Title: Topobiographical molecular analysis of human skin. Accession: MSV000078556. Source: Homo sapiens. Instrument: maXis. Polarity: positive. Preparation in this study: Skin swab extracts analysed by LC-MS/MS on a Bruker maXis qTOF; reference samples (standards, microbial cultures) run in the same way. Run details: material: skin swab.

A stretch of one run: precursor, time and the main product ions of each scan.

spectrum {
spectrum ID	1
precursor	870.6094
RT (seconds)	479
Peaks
<117.052, 7>, <133.103, 6>, <135.115, 6>, <137.059, 7>, <221.028, 7>, <307.174, 4>
<311.292, 100>, <311.360, 6>, <312.299, 21>, <313.302, 9>, <334.155, 6>, <340.388, 6>
<419.257, 7>, <456.836, 6>, <503.339, 6>, <529.271, 14>, <530.277, 6>, <815.520, 5>
<853.594, 17>, <854.591, 14>, <855.602, 10>, <868.618, 5>, <870.611, 65>
}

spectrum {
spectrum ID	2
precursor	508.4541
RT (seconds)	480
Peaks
<99.043, 2>, <111.114, 4>, <117.088, 2>, <119.084, 2>, <127.072, 3>, <133.085, 15>
<177.110, 16>, <191.144, 4>, <207.138, 2>, <209.155, 2>, <221.139, 3>, <239.147, 4>
<263.248, 3>, <269.281, 3>, <283.175, 5>, <284.176, 4>, <311.293, 3>, <313.310, 4>
<383.306, 3>, <427.336, 100>, <428.339, 31>, <429.337, 10>, <463.399, 21>, <464.401, 10>
<473.357, 3>, <505.385, 5>, <506.385, 3>, <508.454, 44>
}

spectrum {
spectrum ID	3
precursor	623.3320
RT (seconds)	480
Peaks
<97.096, 7>, <117.054, 8>, <125.131, 9>, <133.089, 7>, <135.045, 13>, <141.091, 6>
<144.068, 7>, <161.096, 43>, <162.100, 8>, <177.118, 6>, <189.168, 7>, <220.130, 7>
<223.066, 7>, <246.916, 7>, <248.912, 7>, <282.183, 8>, <284.939, 7>, <311.289, 7>
<329.292, 7>, <330.954, 7>, <461.266, 7>, <467.371, 7>, <475.391, 7>, <507.419, 7>
<553.091, 7>, <560.376, 8>, <589.429, 12>, <623.331, 100>
}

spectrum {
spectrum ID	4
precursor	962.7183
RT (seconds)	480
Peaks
<115.109, 7>, <117.089, 3>, <140.101, 5>, <173.154, 9>, <184.132, 4>, <227.203, 7>
<228.203, 4>, <231.196, 9>, <232.196, 4>, <300.162, 4>, <311.293, 28>, <312.297, 12>
<327.232, 4>, <340.124, 4>, <349.252, 4>, <427.329, 5>, <435.114, 4>, <493.342, 4>
<514.335, 4>, <521.153, 4>, <573.343, 4>, <623.298, 4>, <831.520, 5>, <945.696, 5>
<947.692, 4>, <959.110, 4>, <960.678, 5>, <962.729, 100>
}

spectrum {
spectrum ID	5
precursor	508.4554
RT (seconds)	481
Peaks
<114.141, 7>, <117.085, 5>, <128.059, 5>, <133.086, 9>, <159.110, 5>, <175.147, 5>
<176.066, 6>, <187.147, 5>, <193.079, 5>, <208.113, 6>, <212.956, 5>, <225.146, 6>
<229.198, 5>, <246.195, 5>, <264.889, 6>, <277.872, 5>, <299.167, 6>, <307.119, 6>
<316.747, 5>, <427.338, 100>, <428.341, 36>, <429.220, 6>, <429.341, 6>, <455.396, 5>
<463.399, 21>, <470.768, 6>, <481.820, 5>, <508.451, 50>
}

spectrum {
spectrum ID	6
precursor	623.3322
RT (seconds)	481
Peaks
<89.059, 6>, <135.043, 24>, <136.050, 5>, <146.070, 6>, <161.096, 12>, <167.937, 5>
<173.093, 5>, <182.965, 8>, <184.961, 5>, <186.962, 5>, <191.953, 5>, <204.134, 6>
<205.970, 5>, <224.985, 5>, <227.177, 5>, <227.950, 5>, <228.152, 7>, <246.919, 5>
<279.206, 6>, <282.137, 5>, <295.260, 7>, <344.243, 6>, <365.130, 5>, <366.164, 5>
<370.216, 5>, <457.980, 6>, <539.988, 5>, <623.331, 100>
}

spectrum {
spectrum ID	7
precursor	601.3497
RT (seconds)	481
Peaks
<113.056, 6>, <117.067, 6>, <119.083, 8>, <131.082, 7>, <133.066, 6>, <135.044, 100>
<136.045, 10>, <146.068, 7>, <147.078, 6>, <161.061, 8>, <161.096, 51>, <162.098, 12>
<166.985, 6>, <207.079, 6>, <269.119, 34>, <270.118, 6>, <295.169, 26>, <296.163, 7>
<297.181, 7>, <313.098, 6>, <373.267, 8>, <423.362, 6>, <448.402, 6>, <575.398, 7>
<598.462, 8>, <599.220, 6>, <599.405, 10>, <599.450, 7>
}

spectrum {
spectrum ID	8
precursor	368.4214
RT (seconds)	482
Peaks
<105.068, 4>, <109.050, 3>, <111.115, 3>, <121.101, 6>, <144.094, 3>, <161.133, 3>
<165.066, 3>, <225.009, 3>, <247.238, 3>, <255.204, 6>, <256.215, 3>, <273.090, 3>
<323.166, 3>, <354.312, 3>, <366.138, 3>, <366.406, 16>, <368.423, 100>
}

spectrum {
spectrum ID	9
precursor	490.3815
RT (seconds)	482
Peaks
<115.111, 17>, <117.090, 13>, <121.100, 8>, <125.096, 8>, <135.115, 7>, <137.132, 8>
<143.105, 11>, <159.115, 11>, <173.153, 43>, <214.153, 13>, <231.193, 23>, <234.171, 7>
<243.175, 8>, <269.716, 9>, <272.193, 12>, <298.743, 12>, <356.786, 8>, <359.256, 8>
<381.306, 8>, <407.309, 7>, <481.870, 100>, <482.370, 71>, <482.872, 26>, <483.365, 8>
<484.347, 58>, <484.851, 30>, <485.350, 7>, <490.380, 40>
}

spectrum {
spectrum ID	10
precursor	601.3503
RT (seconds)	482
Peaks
<105.070, 4>, <135.043, 26>, <141.098, 6>, <146.071, 6>, <161.060, 6>, <161.094, 100>
<162.063, 4>, <162.095, 15>, <164.987, 4>, <205.947, 4>, <231.062, 5>, <239.100, 4>
<240.116, 4>, <243.942, 4>, <270.114, 5>, <277.173, 5>, <295.169, 30>, <296.180, 4>
<297.180, 5>, <309.176, 4>, <312.243, 4>, <341.228, 4>, <475.317, 4>, <564.506, 4>
<567.415, 4>, <598.383, 10>, <599.410, 5>, <599.498, 4>
}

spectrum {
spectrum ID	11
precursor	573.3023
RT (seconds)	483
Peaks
<104.982, 3>, <105.072, 3>, <115.962, 3>, <137.056, 4>, <142.937, 7>, <162.948, 3>
<221.155, 3>, <222.995, 3>, <271.171, 3>, <279.166, 3>, <360.344, 3>, <361.265, 3>
<365.134, 5>, <381.298, 3>, <425.315, 4>, <449.316, 7>, <449.378, 3>, <450.416, 3>
<453.354, 5>, <454.336, 3>, <469.345, 4>, <494.442, 9>, <495.443, 12>, <537.986, 3>
<549.654, 4>, <556.450, 4>, <571.391, 3>, <573.303, 100>
}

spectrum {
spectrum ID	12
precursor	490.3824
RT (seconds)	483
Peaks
<115.112, 21>, <117.091, 17>, <123.121, 7>, <125.095, 11>, <143.105, 8>, <173.153, 42>
<175.130, 8>, <214.154, 17>, <231.192, 24>, <233.170, 12>, <241.199, 6>, <243.174, 11>
<269.714, 14>, <270.220, 11>, <272.193, 6>, <289.233, 6>, <298.739, 13>, <301.221, 7>
<327.764, 12>, <405.321, 7>, <453.358, 6>, <481.869, 100>, <482.371, 68>, <482.875, 24>
<484.346, 65>, <484.849, 25>, <485.350, 9>, <490.383, 44>
}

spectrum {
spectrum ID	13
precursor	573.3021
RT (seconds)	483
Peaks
<142.937, 6>, <145.098, 4>, <149.050, 3>, <185.134, 4>, <195.059, 5>, <201.161, 4>
<271.199, 4>, <271.230, 4>, <282.217, 3>, <284.184, 4>, <309.143, 3>, <309.276, 4>
<313.116, 3>, <314.215, 3>, <425.316, 4>, <471.355, 4>, <493.136, 3>, <493.353, 4>
<493.406, 5>, <494.441, 21>, <495.438, 5>, <496.457, 6>, <528.983, 4>, <529.382, 3>
<536.367, 3>, <536.998, 3>, <556.495, 4>, <573.303, 100>
}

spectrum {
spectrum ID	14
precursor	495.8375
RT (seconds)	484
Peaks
<107.083, 8>, <115.113, 7>, <116.114, 6>, <117.089, 10>, <173.152, 15>, <174.158, 6>
<185.132, 14>, <214.157, 21>, <231.191, 29>, <233.172, 7>, <243.176, 20>, <272.193, 11>
<301.216, 11>, <301.716, 6>, <311.222, 7>, <330.239, 6>, <359.251, 9>, <369.260, 7>
<388.269, 6>, <459.382, 7>, <484.347, 69>, <484.848, 71>, <485.349, 21>, <485.852, 6>
<492.859, 100>, <493.365, 70>, <493.864, 13>, <495.839, 68>
}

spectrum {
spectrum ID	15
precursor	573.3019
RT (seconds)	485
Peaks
<131.003, 4>, <133.086, 4>, <142.936, 15>, <193.126, 5>, <207.128, 5>, <214.151, 6>
<255.973, 4>, <271.152, 4>, <309.188, 5>, <330.256, 4>, <375.291, 5>, <382.920, 5>
<405.296, 5>, <425.328, 7>, <449.377, 8>, <454.368, 4>, <470.357, 4>, <493.352, 4>
<493.418, 5>, <494.440, 42>, <495.440, 7>, <510.968, 5>, <520.908, 4>, <536.992, 5>
<548.518, 4>, <556.493, 5>, <571.531, 6>, <573.302, 100>
}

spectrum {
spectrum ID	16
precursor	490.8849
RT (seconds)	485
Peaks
<115.111, 25>, <117.090, 9>, <173.152, 40>, <174.154, 5>, <175.134, 8>, <214.154, 25>
<231.194, 14>, <233.173, 5>, <241.199, 7>, <243.176, 9>, <269.718, 10>, <270.219, 8>
<272.195, 8>, <289.234, 7>, <298.740, 5>, <301.219, 8>, <347.280, 7>, <356.778, 8>
<429.276, 4>, <463.355, 5>, <481.870, 100>, <482.372, 53>, <482.874, 20>, <483.375, 7>
<484.347, 67>, <484.849, 22>, <485.351, 10>, <490.886, 12>
}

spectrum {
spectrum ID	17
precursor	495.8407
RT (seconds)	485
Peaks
<115.111, 30>, <117.091, 6>, <173.153, 52>, <174.158, 6>, <175.134, 6>, <185.131, 8>
<214.155, 22>, <231.193, 15>, <233.175, 11>, <243.174, 25>, <272.193, 14>, <272.696, 8>
<301.213, 6>, <301.721, 8>, <311.223, 5>, <330.236, 7>, <330.738, 6>, <371.239, 5>
<387.269, 5>, <447.285, 5>, <484.348, 58>, <484.848, 42>, <485.353, 23>, <492.861, 100>
<493.362, 55>, <493.859, 37>, <495.840, 86>
}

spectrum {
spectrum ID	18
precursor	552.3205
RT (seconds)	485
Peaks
<95.013, 3>, <125.131, 3>, <133.100, 3>, <137.137, 3>, <141.112, 3>, <177.107, 5>
<237.219, 3>, <289.231, 3>, <299.092, 3>, <369.295, 3>, <469.411, 4>, <471.032, 3>
<471.364, 100>, <472.367, 31>, <472.420, 3>, <473.371, 10>, <475.361, 3>, <514.764, 3>
<527.011, 3>, <527.974, 3>, <529.487, 3>, <533.443, 12>, <534.439, 7>, <535.439, 3>
<539.526, 3>, <550.373, 3>, <550.462, 4>, <550.621, 3>
}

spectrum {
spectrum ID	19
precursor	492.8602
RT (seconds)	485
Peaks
<115.110, 28>, <117.090, 11>, <173.152, 42>, <174.155, 5>, <175.134, 6>, <185.133, 7>
<214.154, 17>, <231.194, 14>, <233.172, 7>, <241.199, 4>, <243.175, 15>, <269.719, 9>
<272.196, 15>, <298.737, 12>, <301.217, 9>, <327.758, 6>, <330.235, 4>, <347.275, 4>
<481.871, 60>, <482.371, 33>, <482.873, 20>, <483.376, 5>, <484.349, 52>, <484.849, 28>
<485.347, 16>, <490.383, 24>, <490.885, 12>, <492.861, 100>
}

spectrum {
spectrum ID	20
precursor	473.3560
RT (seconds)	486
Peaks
<115.111, 32>, <117.089, 72>, <118.096, 7>, <125.097, 8>, <137.105, 7>, <173.151, 55>
<174.154, 10>, <175.131, 34>, <195.140, 7>, <203.179, 8>, <231.196, 18>, <232.187, 7>
<233.174, 42>, <234.178, 12>, <235.212, 8>, <261.212, 10>, <289.200, 8>, <291.216, 21>
<337.281, 7>, <349.259, 18>, <407.293, 15>, <407.324, 10>, <425.309, 8>, <439.364, 10>
<441.363, 8>, <457.362, 9>, <465.330, 9>, <471.364, 100>
}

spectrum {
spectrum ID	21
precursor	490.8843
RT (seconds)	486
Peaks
<115.111, 31>, <117.090, 14>, <173.153, 60>, <174.154, 9>, <185.133, 7>, <214.153, 9>
<231.192, 14>, <233.174, 12>, <241.196, 8>, <243.173, 19>, <251.182, 7>, <269.716, 8>
<270.218, 9>, <272.196, 20>, <272.696, 8>, <289.232, 10>, <298.736, 11>, <301.218, 7>
<327.757, 7>, <330.233, 7>, <481.869, 100>, <482.369, 78>, <482.873, 19>, <484.347, 94>
<484.848, 45>, <485.348, 10>, <485.854, 11>, <490.885, 20>
}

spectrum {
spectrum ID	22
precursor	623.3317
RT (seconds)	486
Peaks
<101.060, 15>, <117.089, 8>, <135.042, 20>, <145.084, 9>, <163.146, 8>, <171.100, 8>
<186.959, 11>, <203.175, 9>, <211.960, 8>, <249.111, 8>, <285.947, 8>, <291.939, 7>
<311.219, 8>, <319.154, 7>, <329.220, 7>, <331.938, 11>, <349.969, 8>, <369.253, 8>
<415.974, 7>, <433.328, 7>, <471.365, 11>, <495.450, 7>, <540.385, 8>, <590.445, 8>
<607.488, 7>, <612.019, 8>, <620.323, 10>, <623.332, 100>
}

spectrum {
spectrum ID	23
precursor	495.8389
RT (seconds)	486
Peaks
<115.112, 24>, <117.089, 11>, <173.151, 38>, <185.134, 15>, <214.155, 31>, <231.193, 15>
<233.167, 8>, <243.176, 9>, <244.175, 12>, <272.196, 7>, <272.701, 9>, <273.182, 9>
<301.217, 17>, <330.233, 9>, <330.741, 9>, <331.211, 8>, <347.273, 8>, <449.383, 8>
<484.349, 42>, <484.848, 32>, <485.348, 24>, <487.323, 7>, <492.861, 75>, <493.362, 91>
<493.865, 29>, <495.840, 100>
}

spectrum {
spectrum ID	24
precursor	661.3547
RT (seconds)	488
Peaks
<101.053, 4>, <175.089, 4>, <179.137, 4>, <199.202, 5>, <284.194, 5>, <285.132, 8>
<287.141, 5>, <309.129, 7>, <315.291, 5>, <403.107, 5>, <439.312, 5>, <444.323, 4>
<481.357, 4>, <507.424, 6>, <515.301, 4>, <532.378, 5>, <537.367, 5>, <541.408, 18>
<542.405, 12>, <543.409, 4>, <581.406, 5>, <582.412, 5>, <582.488, 4>, <594.460, 4>
<607.948, 5>, <616.949, 7>, <658.453, 6>, <661.356, 100>
}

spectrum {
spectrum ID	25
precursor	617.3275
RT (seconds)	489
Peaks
<125.133, 2>, <142.937, 4>, <151.033, 3>, <159.088, 2>, <163.110, 2>, <195.058, 4>
<239.084, 4>, <265.096, 5>, <287.147, 2>, <304.254, 2>, <333.962, 2>, <344.125, 2>
<361.265, 2>, <405.300, 2>, <413.302, 2>, <449.322, 2>, <493.339, 3>, <493.411, 3>
<497.378, 14>, <513.372, 6>, <514.375, 3>, <537.438, 2>, <538.471, 14>, <539.473, 6>
<540.479, 2>, <553.254, 2>, <563.900, 3>, <617.328, 100>
}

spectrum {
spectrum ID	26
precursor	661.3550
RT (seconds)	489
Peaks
<142.936, 3>, <151.032, 2>, <195.057, 3>, <217.014, 2>, <237.071, 2>, <239.085, 6>
<243.115, 3>, <265.103, 2>, <283.113, 3>, <287.142, 5>, <328.149, 2>, <407.089, 2>
<441.908, 3>, <472.271, 2>, <497.391, 3>, <538.463, 2>, <541.404, 15>, <542.411, 4>
<543.415, 2>, <557.406, 3>, <581.393, 2>, <582.491, 4>, <616.442, 3>, <616.928, 2>
<624.333, 2>, <650.965, 2>, <659.473, 3>, <661.356, 100>
}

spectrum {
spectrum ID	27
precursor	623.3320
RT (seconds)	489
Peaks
<91.057, 5>, <116.086, 5>, <129.935, 5>, <222.140, 5>, <226.916, 5>, <227.929, 6>
<228.170, 6>, <229.921, 5>, <241.217, 6>, <279.235, 6>, <310.171, 6>, <311.946, 5>
<319.143, 5>, <332.941, 5>, <449.383, 5>, <515.404, 6>, <525.952, 5>, <539.988, 5>
<563.904, 5>, <564.913, 5>, <566.890, 9>, <572.408, 15>, <574.885, 6>, <575.402, 6>
<599.414, 6>, <607.037, 5>, <621.455, 6>, <623.331, 100>
}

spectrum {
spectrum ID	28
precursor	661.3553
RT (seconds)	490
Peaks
<142.937, 3>, <195.061, 2>, <237.074, 1>, <239.084, 2>, <240.094, 1>, <243.123, 1>
<243.147, 1>, <265.098, 1>, <287.144, 2>, <309.130, 2>, <361.274, 1>, <363.044, 1>
<400.315, 1>, <405.290, 1>, <497.381, 2>, <498.382, 1>, <537.380, 1>, <538.471, 2>
<541.406, 11>, <542.407, 7>, <557.407, 1>, <581.399, 2>, <582.394, 1>, <582.490, 2>
<583.493, 2>, <658.468, 1>, <659.467, 6>, <661.356, 100>
}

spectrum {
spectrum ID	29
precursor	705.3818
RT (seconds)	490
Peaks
<155.111, 6>, <157.125, 4>, <190.120, 4>, <214.998, 4>, <221.146, 5>, <239.084, 7>
<243.118, 8>, <265.103, 7>, <283.111, 5>, <284.119, 7>, <288.146, 4>, <354.136, 4>
<357.275, 5>, <358.768, 5>, <365.129, 8>, <365.210, 4>, <411.017, 4>, <448.385, 4>
<473.983, 4>, <582.489, 8>, <584.338, 5>, <585.433, 31>, <586.429, 11>, <601.428, 4>
<604.443, 7>, <694.993, 7>, <703.541, 4>, <705.381, 100>
}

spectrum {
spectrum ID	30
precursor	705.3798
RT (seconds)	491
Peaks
<127.075, 2>, <142.935, 2>, <195.060, 3>, <224.181, 2>, <227.205, 2>, <238.074, 2>
<239.086, 5>, <255.239, 2>, <265.097, 2>, <283.119, 2>, <284.123, 2>, <287.147, 3>
<309.130, 3>, <405.292, 3>, <543.301, 2>, <582.493, 3>, <583.491, 3>, <585.432, 23>
<586.435, 10>, <587.441, 2>, <601.433, 3>, <603.442, 2>, <604.447, 5>, <605.445, 2>
<626.507, 2>, <695.494, 3>, <703.624, 2>, <705.383, 100>
}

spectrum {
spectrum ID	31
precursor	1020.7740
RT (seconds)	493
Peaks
<115.110, 6>, <119.053, 2>, <125.100, 2>, <157.123, 2>, <173.150, 3>, <175.128, 2>
<231.192, 5>, <232.200, 1>, <249.196, 2>, <289.235, 2>, <291.207, 2>, <292.244, 2>
<301.207, 1>, <321.249, 2>, <344.206, 2>, <347.277, 1>, <366.298, 2>, <529.348, 2>
<599.448, 2>, <618.850, 2>, <985.900, 2>, <1000.657, 1>, <1003.751, 1>, <1004.756, 4>
<1017.522, 1>, <1018.348, 1>, <1018.665, 1>, <1020.776, 100>
}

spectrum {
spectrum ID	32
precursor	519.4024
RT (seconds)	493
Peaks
<99.043, 7>, <115.109, 16>, <117.090, 11>, <173.153, 29>, <175.134, 14>, <185.131, 7>
<231.193, 8>, <233.174, 14>, <241.198, 7>, <243.175, 9>, <269.717, 19>, <272.203, 7>
<298.736, 13>, <299.243, 11>, <301.722, 8>, <307.244, 7>, <311.292, 46>, <312.306, 11>
<366.305, 9>, <476.352, 7>, <505.413, 15>, <510.891, 83>, <511.390, 70>, <511.893, 22>
<513.366, 35>, <514.382, 8>, <517.391, 7>, <519.401, 100>
}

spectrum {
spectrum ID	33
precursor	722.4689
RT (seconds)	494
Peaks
<107.087, 4>, <113.126, 4>, <117.093, 3>, <171.139, 4>, <209.115, 3>, <229.050, 3>
<253.046, 3>, <265.161, 3>, <333.200, 3>, <343.318, 3>, <445.787, 4>, <445.820, 3>
<556.340, 3>, <580.337, 3>, <597.036, 4>, <614.264, 3>, <625.484, 12>, <626.513, 29>
<627.524, 6>, <628.531, 4>, <642.514, 100>, <643.516, 43>, <644.518, 7>, <647.466, 16>
<648.466, 5>, <704.943, 3>, <719.337, 4>, <719.902, 3>
}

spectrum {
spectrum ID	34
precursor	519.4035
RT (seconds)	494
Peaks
<115.072, 4>, <115.111, 16>, <117.090, 8>, <173.153, 27>, <174.157, 6>, <175.133, 7>
<214.155, 7>, <231.194, 15>, <233.174, 12>, <241.197, 5>, <243.172, 9>, <250.202, 4>
<261.210, 7>, <269.719, 10>, <272.196, 8>, <289.234, 5>, <298.739, 15>, <299.240, 5>
<311.288, 5>, <330.240, 5>, <510.890, 100>, <511.392, 51>, <511.893, 28>, <512.398, 7>
<513.369, 40>, <513.868, 24>, <514.371, 8>, <519.405, 64>
}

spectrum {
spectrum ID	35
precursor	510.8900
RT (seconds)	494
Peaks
<107.084, 16>, <115.110, 45>, <117.089, 50>, <125.095, 19>, <173.153, 63>, <174.158, 19>
<175.133, 22>, <185.132, 27>, <214.155, 38>, <231.194, 33>, <233.173, 41>, <233.267, 13>
<243.167, 16>, <251.185, 22>, <269.718, 45>, <270.220, 26>, <272.196, 17>, <289.236, 19>
<291.216, 18>, <298.737, 18>, <309.225, 21>, <327.762, 27>, <405.323, 28>, <462.346, 26>
<463.359, 13>, <464.833, 27>, <508.396, 21>, <510.891, 100>
}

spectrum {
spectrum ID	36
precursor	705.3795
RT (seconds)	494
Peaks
<142.936, 2>, <195.058, 3>, <210.022, 1>, <227.193, 2>, <239.083, 5>, <243.119, 2>
<265.101, 3>, <335.226, 1>, <365.133, 1>, <405.291, 1>, <425.318, 2>, <449.319, 2>
<513.384, 1>, <585.431, 30>, <586.243, 1>, <586.435, 11>, <587.436, 2>, <601.426, 1>
<602.425, 2>, <603.454, 1>, <604.442, 3>, <605.456, 1>, <606.456, 1>, <617.330, 1>
<625.424, 2>, <625.486, 3>, <626.499, 2>, <705.381, 100>
}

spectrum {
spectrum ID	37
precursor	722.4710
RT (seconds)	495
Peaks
<133.973, 6>, <171.142, 5>, <173.085, 6>, <195.173, 4>, <207.016, 5>, <263.255, 5>
<309.265, 5>, <334.839, 5>, <365.127, 5>, <367.322, 5>, <397.225, 5>, <425.348, 5>
<427.274, 5>, <466.233, 5>, <537.436, 5>, <548.522, 5>, <625.489, 16>, <626.488, 17>
<626.524, 17>, <627.522, 8>, <638.099, 6>, <642.514, 100>, <643.515, 33>, <644.522, 7>
<647.468, 32>, <648.279, 5>, <648.735, 5>, <716.428, 5>
}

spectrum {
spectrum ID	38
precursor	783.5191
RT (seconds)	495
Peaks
<117.089, 7>, <121.028, 6>, <124.989, 5>, <162.983, 5>, <177.113, 5>, <188.111, 6>
<189.047, 6>, <190.966, 5>, <205.010, 5>, <245.145, 7>, <269.106, 5>, <269.717, 6>
<358.731, 6>, <362.290, 6>, <367.135, 5>, <406.347, 7>, <440.347, 5>, <648.461, 7>
<653.199, 6>, <665.451, 6>, <686.538, 96>, <686.640, 5>, <687.546, 30>, <688.549, 10>
<691.496, 100>, <760.275, 5>, <766.493, 8>, <769.524, 5>
}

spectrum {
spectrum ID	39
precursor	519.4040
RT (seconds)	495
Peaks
<115.111, 20>, <117.089, 11>, <173.152, 38>, <174.159, 4>, <175.131, 5>, <214.155, 8>
<231.194, 16>, <233.174, 9>, <243.174, 10>, <269.718, 15>, <270.219, 7>, <272.197, 8>
<272.695, 4>, <298.739, 10>, <299.241, 4>, <301.217, 6>, <327.759, 10>, <330.240, 4>
<347.279, 4>, <405.321, 5>, <510.890, 100>, <511.392, 74>, <511.896, 20>, <512.395, 8>
<513.369, 36>, <513.869, 17>, <514.366, 7>, <519.403, 75>
}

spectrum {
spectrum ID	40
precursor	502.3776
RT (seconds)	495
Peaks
<97.064, 10>, <102.057, 10>, <115.075, 10>, <115.110, 19>, <116.076, 10>, <117.090, 87>
<173.153, 92>, <174.158, 21>, <175.130, 72>, <231.156, 17>, <231.197, 20>, <232.183, 11>
<233.172, 100>, <234.177, 10>, <262.198, 11>, <289.237, 19>, <291.213, 58>, <292.223, 15>
<309.228, 10>, <349.256, 15>, <357.252, 11>, <368.302, 10>, <407.296, 12>, <464.827, 11>
<465.335, 12>, <499.359, 13>, <499.398, 26>, <500.393, 11>
}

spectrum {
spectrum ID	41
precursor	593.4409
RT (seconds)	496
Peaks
<95.049, 7>, <115.073, 9>, <124.082, 18>, <125.140, 8>, <133.082, 15>, <142.937, 6>
<146.094, 6>, <177.112, 19>, <185.039, 7>, <217.035, 7>, <248.186, 7>, <269.211, 6>
<293.203, 7>, <329.259, 6>, <331.182, 6>, <333.189, 9>, <346.012, 7>, <451.396, 6>
<458.793, 7>, <464.080, 6>, <572.632, 7>, <575.547, 7>, <577.428, 7>, <577.595, 6>
<584.934, 17>, <585.433, 21>, <585.923, 12>, <593.438, 100>
}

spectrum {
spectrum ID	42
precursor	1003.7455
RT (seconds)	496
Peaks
<115.111, 19>, <117.088, 13>, <159.137, 10>, <173.153, 100>, <175.130, 11>, <191.167, 8>
<200.869, 9>, <231.194, 75>, <232.199, 19>, <233.172, 10>, <289.233, 46>, <290.241, 13>
<296.080, 8>, <339.160, 8>, <347.279, 20>, <349.260, 10>, <405.321, 9>, <463.360, 14>
<521.404, 19>, <529.338, 11>, <837.441, 10>, <890.402, 9>, <906.673, 20>, <908.706, 9>
<911.631, 47>, <912.626, 10>, <1003.739, 12>, <1003.759, 14>
}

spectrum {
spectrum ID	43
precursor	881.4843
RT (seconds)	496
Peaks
<107.083, 3>, <119.085, 3>, <133.084, 3>, <297.248, 3>, <300.283, 3>, <310.266, 3>
<337.113, 3>, <355.151, 3>, <415.244, 3>, <427.302, 4>, <455.282, 3>, <513.353, 3>
<520.323, 3>, <718.557, 3>, <731.331, 3>, <749.408, 16>, <755.518, 3>, <758.596, 3>
<761.535, 20>, <762.536, 10>, <764.542, 4>, <780.552, 8>, <781.554, 7>, <782.551, 3>
<793.443, 4>, <794.446, 3>, <878.859, 3>, <881.483, 100>
}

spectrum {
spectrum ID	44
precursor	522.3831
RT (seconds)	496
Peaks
<115.110, 32>, <117.090, 16>, <173.152, 49>, <174.154, 11>, <175.133, 8>, <185.131, 9>
<214.154, 27>, <231.195, 22>, <233.174, 14>, <241.195, 9>, <243.174, 23>, <269.716, 17>
<270.221, 11>, <272.195, 23>, <289.238, 13>, <298.739, 15>, <301.216, 12>, <510.889, 81>
<511.392, 70>, <511.894, 39>, <512.394, 12>, <513.369, 69>, <513.870, 38>, <514.371, 15>
<519.403, 60>, <519.905, 59>, <520.407, 29>, <522.384, 100>
}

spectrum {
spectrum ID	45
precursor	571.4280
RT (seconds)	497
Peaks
<122.065, 7>, <133.083, 11>, <134.095, 6>, <155.101, 7>, <167.103, 8>, <173.124, 7>
<188.100, 8>, <224.199, 7>, <310.199, 9>, <333.189, 7>, <341.283, 7>, <356.291, 7>
<376.000, 7>, <377.212, 7>, <472.975, 8>, <517.424, 7>, <539.491, 7>, <557.448, 8>
<561.416, 8>, <562.917, 23>, <563.417, 21>, <563.919, 15>, <565.902, 8>, <566.372, 8>
<568.437, 11>, <569.430, 11>, <569.468, 8>, <571.427, 100>
}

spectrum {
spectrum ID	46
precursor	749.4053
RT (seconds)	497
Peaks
<122.063, 2>, <142.940, 2>, <149.130, 2>, <151.030, 3>, <227.159, 2>, <239.088, 3>
<281.116, 3>, <299.732, 2>, <309.131, 2>, <336.226, 2>, <368.119, 2>, <405.294, 3>
<460.293, 2>, <495.151, 2>, <524.362, 2>, <585.434, 3>, <590.458, 2>, <629.457, 26>
<630.467, 8>, <631.464, 2>, <645.453, 3>, <647.466, 3>, <648.482, 3>, <649.472, 4>
<669.447, 2>, <669.510, 2>, <746.531, 2>, <749.407, 100>
}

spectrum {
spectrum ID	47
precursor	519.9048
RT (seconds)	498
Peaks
<115.110, 19>, <117.090, 10>, <173.152, 44>, <174.157, 6>, <175.131, 7>, <214.154, 13>
<231.195, 13>, <233.174, 10>, <241.199, 5>, <243.174, 18>, <269.719, 13>, <270.221, 5>
<272.195, 6>, <272.698, 5>, <289.236, 5>, <298.738, 7>, <301.215, 7>, <328.261, 6>
<330.235, 5>, <356.779, 6>, <510.889, 100>, <511.392, 57>, <511.892, 23>, <512.396, 5>
<513.369, 48>, <513.869, 29>, <514.372, 9>, <519.906, 40>
}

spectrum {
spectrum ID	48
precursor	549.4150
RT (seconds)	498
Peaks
<111.073, 5>, <133.084, 10>, <166.084, 6>, <172.145, 6>, <177.109, 8>, <209.121, 6>
<215.121, 6>, <227.126, 10>, <235.206, 5>, <259.158, 9>, <298.166, 6>, <300.285, 6>
<318.203, 7>, <356.289, 6>, <407.349, 6>, <414.758, 6>, <421.842, 6>, <527.997, 6>
<532.481, 7>, <539.504, 9>, <540.899, 29>, <541.402, 28>, <541.901, 22>, <542.406, 6>
<543.381, 6>, <543.884, 6>, <547.385, 7>, <549.412, 100>
}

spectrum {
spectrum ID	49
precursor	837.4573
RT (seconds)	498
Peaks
<155.079, 3>, <175.131, 4>, <217.111, 3>, <236.956, 4>, <241.223, 5>, <259.158, 4>
<315.178, 4>, <353.151, 4>, <357.767, 3>, <365.139, 3>, <390.132, 4>, <402.872, 4>
<405.310, 3>, <481.968, 4>, <494.364, 4>, <500.310, 4>, <529.346, 3>, <565.263, 4>
<615.043, 3>, <717.511, 26>, <718.508, 13>, <719.519, 4>, <736.526, 15>, <737.526, 9>
<738.525, 5>, <784.442, 4>, <835.622, 6>, <837.462, 100>
}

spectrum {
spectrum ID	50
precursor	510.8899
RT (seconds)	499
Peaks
<115.110, 49>, <117.091, 23>, <159.138, 9>, <173.153, 84>, <174.155, 8>, <175.131, 16>
<185.131, 11>, <214.155, 21>, <231.193, 32>, <233.173, 23>, <241.199, 19>, <243.173, 26>
<269.720, 20>, <270.217, 10>, <272.197, 12>, <289.236, 18>, <290.238, 8>, <291.213, 9>
<298.738, 22>, <301.215, 14>, <327.760, 11>, <347.280, 17>, <349.257, 8>, <356.783, 8>
<405.322, 8>, <482.368, 8>, <485.813, 8>, <510.891, 100>
}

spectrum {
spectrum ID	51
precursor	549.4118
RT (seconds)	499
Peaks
<97.104, 9>, <124.083, 18>, <133.085, 18>, <155.101, 9>, <179.108, 11>, <217.193, 10>
<272.696, 9>, <298.738, 8>, <399.813, 11>, <403.083, 9>, <415.755, 11>, <482.274, 11>
<503.120, 9>, <531.883, 9>, <532.392, 13>, <536.979, 13>, <538.008, 12>, <539.486, 14>
<540.900, 55>, <541.405, 29>, <541.904, 21>, <543.375, 16>, <543.884, 15>, <545.133, 10>
<547.361, 9>, <547.406, 13>, <547.727, 10>, <549.413, 100>
}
